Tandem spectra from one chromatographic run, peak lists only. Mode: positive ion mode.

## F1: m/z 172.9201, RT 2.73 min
# S [over 50%]
158.002
# M [15 to 50%]
158.964
# W [up to 15%]
159.008 155.970 155.054 154.966 154.035

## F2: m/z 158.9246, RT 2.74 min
# S [over 50%]
158.095 158.001
# M [15 to 50%]
159.100 159.088 158.960
# W [up to 15%]
159.109 159.062 159.007 159.001 158.985 158.051

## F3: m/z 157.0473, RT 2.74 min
# S [over 50%]
157.082
# W [up to 15%]
157.137 157.044 157.006 156.125 156.097 156.079 156.000

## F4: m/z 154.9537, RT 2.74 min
# S [over 50%]
152.030

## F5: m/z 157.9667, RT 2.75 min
# S [over 50%]
151.039 149.988

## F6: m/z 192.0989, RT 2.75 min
# S [over 50%]
154.967
# M [15 to 50%]
154.992 154.982 153.955 152.962 151.951 151.034
# W [up to 15%]
172.952 162.104 155.033 153.038 152.992 152.033 151.983 151.975 150.960 150.933 149.966

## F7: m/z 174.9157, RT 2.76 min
# S [over 50%]
158.002
# M [15 to 50%]
158.961
# W [up to 15%]
160.005 159.109 159.005 154.969 154.014

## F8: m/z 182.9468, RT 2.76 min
# S [over 50%]
167.015 165.989 165.923 165.050
# M [15 to 50%]
178.988 168.050 162.098 159.975 155.090 152.978

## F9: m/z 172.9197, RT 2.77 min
# S [over 50%]
158.002
# M [15 to 50%]
158.959
# W [up to 15%]
160.105 159.104 159.080 159.002 157.066 155.978 155.969 155.026 154.968

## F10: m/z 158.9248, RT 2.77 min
# S [over 50%]
158.096 158.001
# M [15 to 50%]
159.099
# W [up to 15%]
159.128 159.114 159.090 159.063 159.047 159.002 158.965 158.956 158.907 158.123 158.056

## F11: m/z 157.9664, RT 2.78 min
# S [over 50%]
155.034
# M [15 to 50%]
156.076 149.987

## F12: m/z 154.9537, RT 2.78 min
# S [over 50%]
152.067

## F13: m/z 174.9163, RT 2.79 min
# S [over 50%]
158.001
# M [15 to 50%]
158.960
# W [up to 15%]
171.003 159.006 155.984 155.972

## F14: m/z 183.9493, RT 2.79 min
# S [over 50%]
177.133 167.006

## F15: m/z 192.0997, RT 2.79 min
# S [over 50%]
154.966
# M [15 to 50%]
178.994 174.958 154.990 153.983 153.963 153.945 152.961 151.982 151.951 151.034
# W [up to 15%]
171.961 162.104 155.014 153.955 153.026 152.977 151.026

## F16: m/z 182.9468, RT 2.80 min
# S [over 50%]
168.047 166.955 165.925
# M [15 to 50%]
173.836 167.012 165.056

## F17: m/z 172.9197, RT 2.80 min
# S [over 50%]
158.003
# M [15 to 50%]
158.963
# W [up to 15%]
159.115 159.008 158.953 157.941 156.977 155.972 155.962 154.965 153.993

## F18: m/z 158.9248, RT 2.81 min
# S [over 50%]
153.066

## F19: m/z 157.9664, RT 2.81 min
# S [over 50%]
158.096 158.002
# M [15 to 50%]
157.084
# W [up to 15%]
158.189 158.157 158.065 157.109 157.055 157.045 157.038 157.001 156.988 156.977 156.964

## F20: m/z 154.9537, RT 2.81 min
# S [over 50%]
153.148 152.098

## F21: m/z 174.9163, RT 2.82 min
# S [over 50%]
158.001
# M [15 to 50%]
158.963
# W [up to 15%]
159.973 159.023 159.004 156.054 155.978 155.967 154.055 154.028 152.975

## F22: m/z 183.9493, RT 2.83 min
# S [over 50%]
167.015 162.050 159.185
# M [15 to 50%]
167.141 166.067 165.984 158.961 156.981 154.084 151.000

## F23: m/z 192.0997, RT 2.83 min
# S [over 50%]
154.966
# M [15 to 50%]
155.030 155.022 154.991 153.964 153.948 152.977 152.966 152.956 151.983 151.974 151.953 151.032
# W [up to 15%]
178.993 172.955 171.961 154.044 152.996

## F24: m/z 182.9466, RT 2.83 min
# S [over 50%]
178.134 165.921 154.107
# M [15 to 50%]
171.001 167.011 166.129 165.091 165.054 160.974

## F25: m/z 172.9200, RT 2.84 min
# S [over 50%]
158.002
# M [15 to 50%]
158.963
# W [up to 15%]
170.864 159.076 155.977 154.968 154.065 149.993

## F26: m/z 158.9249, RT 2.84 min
# S [over 50%]
158.095
# M [15 to 50%]
159.094 158.963 158.002
# W [up to 15%]
159.123 159.118 159.104 159.072 159.062 158.993 158.142 158.119 158.063 158.041

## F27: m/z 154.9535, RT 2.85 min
# S [over 50%]
154.991
# M [15 to 50%]
154.000
# W [up to 15%]
155.093 155.083 155.029 154.970 154.078 154.072 154.058 154.027 154.016

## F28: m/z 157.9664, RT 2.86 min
# S [over 50%]
155.062

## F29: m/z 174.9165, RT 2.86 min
# S [over 50%]
158.002
# M [15 to 50%]
158.962
# W [up to 15%]
160.006 159.962 159.012 159.002 156.914

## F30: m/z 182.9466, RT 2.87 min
# S [over 50%]
182.950 169.081 165.927 155.087 154.107 154.098 153.083 151.974
# M [15 to 50%]
178.105 176.144 167.113 166.953 156.095

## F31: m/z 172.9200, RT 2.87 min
# S [over 50%]
158.003
# M [15 to 50%]
158.963 157.996
# W [up to 15%]
161.883 159.076 159.009 158.995 158.057 156.963 155.968 155.029 154.970 154.963 154.057 151.990

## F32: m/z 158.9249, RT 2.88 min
# S [over 50%]
158.096 158.001
# M [15 to 50%]
159.097
# W [up to 15%]
159.194 159.124 159.115 159.087 159.077 159.064 159.057 159.006 158.964 158.956 158.149 158.123 158.059 158.042 158.025

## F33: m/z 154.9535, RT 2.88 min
# S [over 50%]
154.990
# W [up to 15%]
155.161 155.099 155.089 155.081 154.965 154.157 154.127 154.072 154.037 154.001 153.989 153.957

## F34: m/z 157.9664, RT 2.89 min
# S [over 50%]
158.096 158.002
# M [15 to 50%]
158.009 157.081
# W [up to 15%]
158.152 158.122 157.105 157.054 157.044

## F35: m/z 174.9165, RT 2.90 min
# S [over 50%]
158.003
# M [15 to 50%]
158.957
# W [up to 15%]
159.959 159.033 159.008 158.967 157.019

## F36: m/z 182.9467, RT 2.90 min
# S [over 50%]
181.110 178.992 168.976 159.964 154.102 153.096 153.089
# M [15 to 50%]
153.990

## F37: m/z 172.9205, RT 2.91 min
# S [over 50%]
158.002
# M [15 to 50%]
158.962
# W [up to 15%]
159.023 158.997 156.925 155.960 154.981 154.965 153.025

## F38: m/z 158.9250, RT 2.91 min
# S [over 50%]
157.090 151.076 150.988

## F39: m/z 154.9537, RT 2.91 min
# S [over 50%]
154.990
# M [15 to 50%]
153.997
# W [up to 15%]
155.156 155.130 155.123 155.101 155.071 154.963 154.131 154.105 154.073 154.063 154.047 154.018 153.955

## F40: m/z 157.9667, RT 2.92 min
# S [over 50%]
158.096 158.002
# M [15 to 50%]
157.083
# W [up to 15%]
158.163 158.154 158.143 158.117 158.058 158.049 157.107 157.049 157.019 157.013 156.998

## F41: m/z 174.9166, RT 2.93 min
# S [over 50%]
158.002
# M [15 to 50%]
158.959
# W [up to 15%]
160.012 159.959 159.012

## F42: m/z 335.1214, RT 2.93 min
# S [over 50%]
255.840 253.842 229.825
# M [15 to 50%]
308.973 307.204 301.101 299.119 297.047 295.965 293.917 278.837 256.857 255.862 255.825 234.106 217.865 212.955 197.063

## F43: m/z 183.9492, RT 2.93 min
# S [over 50%]
167.018 155.094
# M [15 to 50%]
179.017 178.997 166.069

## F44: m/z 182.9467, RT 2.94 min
# S [over 50%]
167.016 155.090
# M [15 to 50%]
178.990 175.014 165.057

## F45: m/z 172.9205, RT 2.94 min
# S [over 50%]
158.004
# W [up to 15%]
159.002 158.963 158.096 156.052 154.962 154.953 153.077

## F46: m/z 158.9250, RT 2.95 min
# S [over 50%]
157.081 155.965

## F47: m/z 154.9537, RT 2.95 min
# S [over 50%]
154.990
# M [15 to 50%]
154.102
# W [up to 15%]
155.153 155.125 155.094 155.086 155.073 154.968 154.072 154.064 154.046 154.003 153.993 153.956

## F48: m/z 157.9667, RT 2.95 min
# S [over 50%]
152.099

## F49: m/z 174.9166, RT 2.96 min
# S [over 50%]
158.002
# M [15 to 50%]
158.959
# W [up to 15%]
159.961 158.084 155.090 154.101

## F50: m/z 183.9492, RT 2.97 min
# S [over 50%]
165.924
# M [15 to 50%]
180.117 178.126 169.987 167.015 158.958 155.094 153.088

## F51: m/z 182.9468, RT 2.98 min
# S [over 50%]
178.989 165.931 165.054 161.798 161.059
# M [15 to 50%]
164.023 160.966 155.085 153.976

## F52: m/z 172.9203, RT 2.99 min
# S [over 50%]
158.001
# W [up to 15%]
159.006 158.964 158.957 155.978 155.966 155.092 154.037 153.996 153.949

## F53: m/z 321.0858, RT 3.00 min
# S [over 50%]
279.101 238.839 184.031
# M [15 to 50%]
303.151 282.979 282.041 281.953 279.861 277.089 265.894 262.961 241.885 240.832 238.831 238.031 237.893 233.096 219.865

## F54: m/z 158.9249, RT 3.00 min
# S [over 50%]
158.095
# M [15 to 50%]
159.100 158.004
# W [up to 15%]
159.171 159.112 159.005 158.985 158.963 158.947

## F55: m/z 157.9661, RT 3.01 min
# S [over 50%]
158.095
# M [15 to 50%]
158.001
# W [up to 15%]
158.168 158.157 157.105 157.088 157.082

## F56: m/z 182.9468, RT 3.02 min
# S [over 50%]
155.083
# M [15 to 50%]
167.011 162.070 150.975

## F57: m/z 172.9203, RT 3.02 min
# S [over 50%]
158.002
# W [up to 15%]
159.038 159.011 158.968 158.961 158.034 156.965

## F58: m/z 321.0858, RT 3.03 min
# S [over 50%]
303.136 283.841 283.026 280.127 279.859 278.086 277.092 262.934 238.831 200.807 184.034
# M [15 to 50%]
281.945 280.868 280.098 265.893 242.798 233.905 184.020

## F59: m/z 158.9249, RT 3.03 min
# S [over 50%]
157.087 157.068

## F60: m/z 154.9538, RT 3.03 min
# S [over 50%]
153.127

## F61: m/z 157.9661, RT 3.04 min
# S [over 50%]
158.096
# M [15 to 50%]
158.003
# W [up to 15%]
158.164 158.155 158.146 157.980 157.969 157.104 157.088 157.076 157.059 157.044 156.996

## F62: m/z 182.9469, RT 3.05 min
# S [over 50%]
155.101
# M [15 to 50%]
178.992 178.089 175.881 173.146 165.092 159.973 155.086 154.098

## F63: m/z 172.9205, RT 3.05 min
# S [over 50%]
158.002
# M [15 to 50%]
157.995
# W [up to 15%]
166.081 161.108 159.006 158.962 158.953 156.927 155.986 155.968 154.965 154.034 153.953

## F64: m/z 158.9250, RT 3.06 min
# S [over 50%]
157.097 155.021 154.957

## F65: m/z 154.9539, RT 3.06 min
# S [over 50%]
152.170

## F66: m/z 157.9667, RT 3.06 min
# S [over 50%]
158.096
# M [15 to 50%]
158.002
# W [up to 15%]
158.165 158.132 158.125 158.118 157.965 157.135 157.126 157.116 157.107 157.099 157.079 157.048 157.002 156.971 156.954

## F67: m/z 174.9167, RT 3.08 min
# S [over 50%]
158.002
# M [15 to 50%]
158.956
# W [up to 15%]
160.055 160.006 159.974 159.838 159.029 159.000 158.964 158.091 156.968 155.976 155.089

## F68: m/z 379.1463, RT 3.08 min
# S [over 50%]
323.830 299.952 293.890 286.296 271.302 269.179 267.161 233.137 201.127 200.003
# M [15 to 50%]
306.784 300.882 298.953 298.826 281.136 277.980 270.110 214.048

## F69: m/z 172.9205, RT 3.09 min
# S [over 50%]
158.003
# M [15 to 50%]
158.959
# W [up to 15%]
159.121 159.008 158.094 155.974 154.092 153.959 152.999

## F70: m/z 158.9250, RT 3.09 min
# S [over 50%]
157.083 157.030

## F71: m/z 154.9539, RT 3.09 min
# S [over 50%]
154.993 154.985
# M [15 to 50%]
155.156 155.122 155.103 155.092 153.999
# W [up to 15%]
155.145 155.071 155.060 155.024 154.962 154.852 154.153 154.129 154.017 153.970

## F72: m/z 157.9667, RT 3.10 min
# S [over 50%]
155.979

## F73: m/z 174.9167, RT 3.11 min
# S [over 50%]
158.002
# M [15 to 50%]
158.965 158.957
# W [up to 15%]
160.115 159.966 159.005 158.092 158.045 157.097 156.965 155.964 155.083 149.980

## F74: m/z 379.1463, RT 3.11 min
# S [over 50%]
341.005 339.114 301.849 300.868 282.843 279.085 244.845 212.136 160.115 155.040
# M [15 to 50%]
320.213 297.883 284.872 278.992 258.042 246.083 213.021 176.998

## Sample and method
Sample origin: Zostera marina
Material: leaf
Extract: leaf surface, C18 solid-phase adsorption, methanol elution
Method: UPLC-QTOF DDA MS/MS, 1 uL injection
Data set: Zostera 171106 CDWpeak 150-1200mz
Repository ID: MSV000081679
